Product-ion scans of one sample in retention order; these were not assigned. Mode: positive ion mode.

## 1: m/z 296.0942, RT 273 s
95.045	13
105.031	100
107.083	8
119.084	6
131.082	4
135.077	8
149.057	32
160.989	9
163.073	39
179.000	23
191.058	6
197.009	33
198.011	5
215.018	49

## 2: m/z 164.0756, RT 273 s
77.037	22
95.047	28
105.033	100
106.036	7

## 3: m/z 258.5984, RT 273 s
95.047	5
105.031	100
106.034	9
160.989	11
163.072	38
164.076	5
178.998	24
197.009	41
215.019	58
216.022	6

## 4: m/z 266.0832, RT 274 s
77.035	7
91.053	7
95.047	9
105.031	100
148.985	17
150.981	76
163.072	19
168.991	35
191.013	13
197.009	7
209.023	30
212.982	12
230.992	7
253.012	35

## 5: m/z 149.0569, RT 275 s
77.037	31
95.047	34
96.050	4
105.034	100
106.037	8
149.054	9

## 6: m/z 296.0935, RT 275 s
95.082	6
105.031	69
117.065	6
149.057	31
160.987	10
163.027	7
163.072	18
178.999	34
191.102	10
197.008	56
215.019	100
216.018	6
223.080	25
233.030	8

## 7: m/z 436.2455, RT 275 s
105.030	41
111.078	30
125.093	64
157.082	32
175.092	51
189.108	55
213.108	62
227.123	78
231.119	84
245.133	100
319.143	38
401.214	37
433.217	41
434.245	26

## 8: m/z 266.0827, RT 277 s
95.047	8
105.031	52
132.970	9
148.986	17
150.981	100
151.982	10
168.991	53
191.012	13
194.969	10
207.030	9
209.021	33
212.980	37
230.992	20
253.011	29

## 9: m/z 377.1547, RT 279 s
105.031	28
145.067	10
160.988	12
178.998	25
191.055	11
197.008	44
197.079	21
206.084	12
209.065	13
215.018	72
258.097	100
277.070	13
295.080	53
313.090	28

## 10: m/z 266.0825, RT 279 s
95.047	8
105.031	60
130.976	9
146.973	7
148.988	16
150.981	100
168.992	49
191.011	7
194.970	7
209.022	31
212.981	37
215.018	8
230.989	13
253.011	25

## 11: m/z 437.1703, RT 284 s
117.068	5
131.083	7
133.099	4
149.058	4
175.109	6
317.130	10
377.148	20
378.153	9
417.255	10
435.261	100
437.170	24

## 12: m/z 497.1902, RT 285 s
117.068	8
131.083	6
157.097	5
175.109	12
259.088	10
261.105	100
262.108	12
317.131	8
377.150	16
437.170	25
438.174	5
497.191	26

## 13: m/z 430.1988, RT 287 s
105.032	14
113.056	6
131.084	4
133.099	6
149.057	100
150.060	7
175.109	22
193.081	6
225.108	4
227.126	6
235.129	36
247.113	5

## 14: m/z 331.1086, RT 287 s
105.031	27
106.034	4
149.057	100
150.060	8
331.109	20

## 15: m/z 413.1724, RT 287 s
97.098	7
105.032	22
117.069	5
125.094	13
133.099	8
149.057	100
150.060	12
151.069	5
153.087	6
171.098	5
175.108	11
189.110	5
227.123	8
235.128	16

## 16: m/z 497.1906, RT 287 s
117.068	8
175.109	13
257.111	6
259.089	100
260.093	14
261.105	69
262.109	6
317.130	7
377.151	16
437.171	24
438.172	5
497.188	23

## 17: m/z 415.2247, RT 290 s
83.083	19
97.099	53
105.032	10
107.083	24
125.094	100
126.098	8
135.079	8
149.057	8
153.087	10
171.098	19
189.109	37
227.123	19
261.103	12
415.225	19

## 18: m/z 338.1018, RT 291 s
95.082	36
105.030	71
149.058	32
151.073	28
197.007	41
215.019	70
227.055	44
245.066	100
263.077	55
318.237	32
319.102	46
336.186	26
336.247	38
338.102	89

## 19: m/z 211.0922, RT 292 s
77.037	10
95.047	10
105.031	100
106.035	8
149.057	44
152.060	6

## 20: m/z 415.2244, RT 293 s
81.069	8
83.083	23
97.099	63
98.103	6
107.083	23
125.093	100
126.098	8
135.077	9
153.087	9
171.098	31
189.108	41
227.123	58
228.125	7
415.223	29

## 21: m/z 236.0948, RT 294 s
77.040	7
95.047	10
105.031	100
149.009	8
153.020	6
163.072	21
165.020	5
171.030	11
185.044	5
189.040	30
207.050	10
209.045	13
215.013	4
227.056	17

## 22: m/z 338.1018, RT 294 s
105.031	32
117.066	20
119.082	31
123.073	20
149.090	23
150.983	32
163.069	20
178.995	56
215.020	68
239.967	20
245.067	37
253.008	23
263.072	20
338.102	100

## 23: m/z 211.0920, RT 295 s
77.036	6
95.047	11
105.031	100
106.034	6
149.057	54
150.058	4

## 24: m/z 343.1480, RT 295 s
105.031	100
106.034	8
149.057	7
163.072	99
164.076	11

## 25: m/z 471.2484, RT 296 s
125.093	7
131.083	5
153.086	6
181.118	5
233.076	29
234.078	7
245.066	5
259.086	7
261.104	100
262.108	16
263.073	7
468.254	5
469.227	6
471.247	5

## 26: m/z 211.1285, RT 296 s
95.047	15
105.031	100
106.035	5
149.057	56

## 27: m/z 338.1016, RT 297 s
105.030	71
109.062	28
111.076	33
149.058	35
150.984	27
153.089	39
178.995	26
197.008	38
215.020	43
229.066	26
245.066	29
318.235	26
336.182	72
338.098	100

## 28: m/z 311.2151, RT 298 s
95.083	10
105.031	48
107.083	6
119.083	5
121.097	6
133.099	8
135.078	5
149.056	100
151.109	6
165.086	12
193.121	5
215.019	5
217.071	6
235.081	14

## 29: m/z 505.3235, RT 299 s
111.042	6
181.118	10
191.104	6
209.114	7
227.123	28
245.132	12
261.101	9
265.135	7
267.151	8
283.150	8
301.161	6
471.246	8
503.283	11
505.324	100

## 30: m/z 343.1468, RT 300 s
105.031	100
107.083	4
135.040	5
149.057	16
163.072	93
164.075	9
285.095	5

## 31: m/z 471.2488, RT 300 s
121.097	12
125.093	12
135.076	7
149.092	8
153.126	7
163.106	10
215.018	8
227.124	12
229.074	7
233.075	41
261.104	100
262.108	19
469.261	11
471.243	10

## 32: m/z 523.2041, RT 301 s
117.067	19
143.083	14
201.122	22
283.125	13
343.144	14
403.166	40
404.166	9
463.185	76
464.189	20
520.288	9
520.324	9
521.298	26
521.331	39
523.207	100

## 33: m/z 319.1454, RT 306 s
95.049	5
105.031	10
105.068	6
106.035	7
109.100	6
121.061	6
133.099	5
135.115	5
149.056	17
150.059	15
151.063	14
197.111	32
215.016	9
319.146	100

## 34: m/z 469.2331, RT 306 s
105.032	10
123.077	9
125.093	15
133.098	9
149.058	14
163.107	9
227.125	9
233.075	44
261.104	100
262.110	13
381.084	12
467.215	9
467.253	18
469.229	73

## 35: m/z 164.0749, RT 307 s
77.037	16
84.960	4
95.047	33
96.049	4
105.033	100
106.039	5
121.026	8

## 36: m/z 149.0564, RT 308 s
77.037	18
95.047	28
105.033	100
106.036	5
149.057	22

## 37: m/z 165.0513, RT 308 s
77.037	8
84.958	5
95.047	13
105.033	35
106.034	5
121.026	100
122.029	7
165.051	11

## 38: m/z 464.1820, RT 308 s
105.031	13
149.020	30
149.056	100
150.060	11
193.082	5

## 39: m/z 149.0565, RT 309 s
77.037	17
95.046	24
105.032	100
106.036	8
149.056	13

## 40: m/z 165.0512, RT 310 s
77.037	28
95.048	26
105.032	78
106.044	15
107.036	5
111.042	5
121.026	100
122.032	8
165.052	10

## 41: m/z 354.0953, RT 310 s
95.083	44
105.029	47
117.066	51
123.077	32
149.057	46
160.985	41
178.998	51
197.008	88
215.018	67
245.064	45
351.173	36
351.205	70
352.211	62
354.098	100

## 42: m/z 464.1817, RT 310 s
105.031	20
109.098	6
121.023	8
123.077	8
125.092	9
147.079	8
149.021	24
149.056	100
150.061	8
167.105	6
193.081	6
215.015	10
461.240	16
462.274	6

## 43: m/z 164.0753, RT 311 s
77.038	20
84.958	9
91.052	7
95.047	33
105.032	100
106.037	10
121.027	6
124.083	5

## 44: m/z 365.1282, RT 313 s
105.031	18
119.086	5
133.097	5
149.056	9
159.114	5
178.997	7
197.009	7
215.018	15
243.049	6
257.177	5
267.048	5
285.052	5
363.207	12
365.128	100

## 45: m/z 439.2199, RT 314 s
105.030	14
107.085	7
121.060	6
139.072	6
149.057	34
151.072	9
209.117	6
215.020	13
233.077	17
267.049	7
436.265	60
437.206	12
437.266	21
439.222	100

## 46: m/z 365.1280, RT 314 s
95.082	7
105.030	23
105.068	7
107.083	10
111.077	8
119.083	13
133.099	7
149.057	22
197.007	7
215.020	15
251.121	7
263.074	7
363.206	10
365.127	100

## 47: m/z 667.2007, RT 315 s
169.098	7
227.138	13
287.159	4
335.177	18
335.213	8
337.098	100
338.099	16
353.092	87
354.096	16
429.180	6
489.199	8
549.221	17
609.239	33
610.239	8

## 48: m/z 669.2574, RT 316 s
169.098	10
227.139	16
228.142	6
337.098	26
353.093	20
353.185	17
369.160	8
429.178	8
489.198	18
549.217	27
550.221	8
609.238	52
610.240	21
669.258	100

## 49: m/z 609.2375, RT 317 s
143.082	9
227.137	19
287.157	8
309.139	8
337.099	8
369.153	11
387.160	43
388.167	9
429.180	12
489.200	25
549.217	58
550.224	16
607.298	9
609.238	100

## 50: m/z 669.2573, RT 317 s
169.097	12
227.138	27
228.142	5
287.157	7
337.099	6
353.186	8
369.157	6
429.178	11
489.198	18
549.219	33
550.222	10
609.238	59
610.241	18
669.258	100

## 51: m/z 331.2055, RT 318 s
105.031	26
125.093	7
149.056	100
150.059	12

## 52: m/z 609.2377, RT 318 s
143.082	7
209.128	7
227.138	20
287.159	8
337.097	14
429.182	11
489.196	32
490.201	8
549.218	61
550.221	15
606.313	7
607.302	8
607.347	7
609.239	100

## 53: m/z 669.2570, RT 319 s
169.097	12
227.138	20
228.142	5
287.157	6
309.140	4
369.156	6
429.178	9
489.201	14
549.219	27
550.221	12
609.239	56
610.242	15
611.246	4
669.258	100

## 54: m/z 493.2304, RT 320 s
105.031	4
109.098	4
123.078	3
125.097	3
149.055	4
189.110	5
197.008	4
215.017	4
249.103	6
267.047	6
285.057	5
491.248	9
491.288	11
493.228	100

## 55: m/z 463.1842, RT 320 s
105.031	1
109.097	1
121.099	1
137.092	1
149.056	2
215.019	2
233.076	4
271.111	2
341.146	1
347.102	18
348.105	4
461.207	1
461.254	2
463.184	100

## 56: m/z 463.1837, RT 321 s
149.058	2
215.018	1
227.124	1
233.075	4
241.139	1
245.131	1
249.103	1
347.103	21
348.105	4
349.110	1
461.210	2
461.241	3
461.280	2
463.183	100

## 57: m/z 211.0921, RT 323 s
95.048	11
105.031	100
149.056	42

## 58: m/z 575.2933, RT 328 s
125.094	13
171.097	12
189.108	21
213.109	8
227.123	61
245.135	11
261.105	54
262.107	10
337.097	100
338.102	19
365.128	30
369.181	10
387.191	17
415.224	13

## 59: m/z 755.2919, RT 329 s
195.113	3
253.153	12
313.173	6
314.178	2
455.194	3
515.213	5
575.233	10
576.234	2
635.255	16
636.258	5
695.270	43
696.274	15
697.280	4
755.292	100

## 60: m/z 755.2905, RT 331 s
195.113	4
253.153	10
313.174	7
395.172	2
455.195	3
515.212	6
575.233	8
576.238	3
635.253	17
636.258	6
695.273	41
696.275	17
697.279	4
755.293	100

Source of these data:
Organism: Homo sapiens
MS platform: maXis
Preparation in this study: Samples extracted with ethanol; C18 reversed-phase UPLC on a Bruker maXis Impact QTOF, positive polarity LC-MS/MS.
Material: oral cavity swab
Method: C18 RP-UPLC maXis Impact positive mode
Clinical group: healthy late preterm infant
Repository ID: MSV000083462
